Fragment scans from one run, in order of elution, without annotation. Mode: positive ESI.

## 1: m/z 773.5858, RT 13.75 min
184.0731 (100%)
185.0764 (11%)
307.2950 (4%)
385.2732 (29%)
386.2763 (5%)
392.2913 (8%)
628.5302 (4%)
629.5447 (14%)
630.5469 (7%)
773.5876 (3%)

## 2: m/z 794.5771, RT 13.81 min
125.0003 (4%)
145.0997 (5%)
184.0727 (100%)
185.0737 (5%)
341.2957 (5%)
354.2826 (4%)
356.3020 (3%)
651.5325 (23%)
652.5318 (13%)
653.5458 (23%)
654.5505 (12%)
655.5530 (3%)
792.5741 (4%)

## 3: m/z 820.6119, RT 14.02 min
120.9692 (8%)
134.1066 (7%)
146.9822 (9%)
164.0132 (6%)
182.8200 (10%)
184.0727 (100%)
221.9659 (7%)
241.0978 (7%)
263.1309 (8%)
264.2629 (7%)
282.2755 (8%)
295.9907 (9%)
375.2708 (7%)
380.2491 (7%)
386.2805 (6%)
443.2721 (6%)
503.3707 (7%)
510.3785 (8%)
544.2803 (7%)
605.5594 (6%)
625.5166 (7%)
635.5123 (7%)
636.3504 (8%)
652.5173 (7%)
654.5626 (7%)
657.6366 (7%)
677.5474 (7%)
679.5617 (11%)
680.5764 (12%)
681.5858 (15%)
749.5378 (6%)
757.5085 (11%)
763.4524 (7%)
775.5428 (8%)
808.5820 (8%)
820.6154 (19%)

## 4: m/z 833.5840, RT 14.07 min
104.1096 (5%)
106.0744 (4%)
120.9605 (5%)
121.0700 (4%)
124.9971 (5%)
133.0669 (4%)
145.1028 (4%)
146.9818 (26%)
158.1344 (6%)
184.0715 (100%)
185.0759 (12%)
238.1833 (6%)
263.2246 (5%)
300.0205 (4%)
342.3109 (5%)
355.3029 (5%)
385.2671 (5%)
450.3101 (5%)
469.2783 (5%)
502.1035 (5%)
533.3096 (6%)
557.7585 (5%)
575.4986 (13%)
627.5209 (7%)
649.5167 (25%)
650.5238 (17%)
651.5283 (19%)
652.5267 (6%)
751.4903 (4%)
771.4691 (6%)
773.5181 (20%)
774.4886 (6%)
775.5221 (6%)
776.5211 (5%)
831.6587 (5%)
833.5840 (24%)

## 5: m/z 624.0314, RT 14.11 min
393.9700 (3%)
413.9765 (3%)
475.9958 (6%)
477.9930 (5%)
540.0061 (15%)
558.0142 (5%)
622.0294 (100%)
624.0250 (3%)

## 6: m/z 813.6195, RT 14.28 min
184.0731 (100%)
185.0758 (12%)
809.5810 (3%)
810.6022 (5%)
811.6047 (4%)
813.6094 (7%)

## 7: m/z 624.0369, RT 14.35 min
331.9539 (3%)
393.9681 (3%)
413.9719 (4%)
455.9851 (4%)
477.9896 (6%)
540.0060 (15%)
558.0137 (4%)
622.0289 (100%)
624.0366 (5%)

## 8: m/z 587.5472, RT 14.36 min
167.9992 (7%)
184.0789 (6%)
243.2039 (5%)
283.2764 (5%)
293.1317 (8%)
299.1457 (5%)
331.9605 (6%)
334.2816 (5%)
364.1888 (7%)
433.2854 (4%)
454.9636 (6%)
490.1879 (5%)
500.3615 (6%)
513.2108 (6%)
526.1089 (5%)
538.4279 (5%)
544.4064 (7%)
558.0186 (5%)
571.3680 (5%)
585.5405 (6%)
585.8638 (6%)
587.5431 (100%)

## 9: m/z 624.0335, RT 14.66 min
393.9706 (4%)
477.9857 (6%)
540.0093 (11%)
541.0035 (3%)
558.0150 (5%)
622.0297 (100%)

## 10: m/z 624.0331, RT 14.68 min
287.9480 (3%)
331.9509 (3%)
393.9675 (5%)
475.9942 (5%)
477.9905 (8%)
540.0070 (15%)
541.0001 (4%)
622.0286 (100%)
624.0351 (4%)

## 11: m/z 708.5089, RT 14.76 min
383.1409 (4%)
384.1377 (6%)
439.2001 (19%)
440.2054 (9%)
495.2655 (100%)
496.2685 (37%)
497.2766 (8%)
551.3257 (98%)
552.3313 (30%)
553.3361 (8%)
554.3339 (3%)
607.3884 (100%)
607.4916 (3%)
608.3916 (51%)
609.3926 (10%)
610.3849 (4%)
663.4537 (70%)
664.4530 (35%)
665.4573 (12%)
666.4735 (4%)
706.2333 (3%)

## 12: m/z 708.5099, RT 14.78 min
383.1375 (7%)
439.2043 (20%)
440.2040 (10%)
495.2634 (78%)
496.2675 (25%)
497.2683 (6%)
551.3268 (100%)
552.3283 (27%)
553.3333 (10%)
607.3886 (67%)
608.3927 (44%)
609.3983 (8%)
663.4527 (65%)
664.4543 (33%)
665.4587 (9%)
666.4652 (4%)
708.5095 (3%)

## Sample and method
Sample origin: Mus musculus
Mass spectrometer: maXis
Preparation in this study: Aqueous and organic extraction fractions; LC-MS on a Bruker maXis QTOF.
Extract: aqueous
Study: Mouse dataset
Accession: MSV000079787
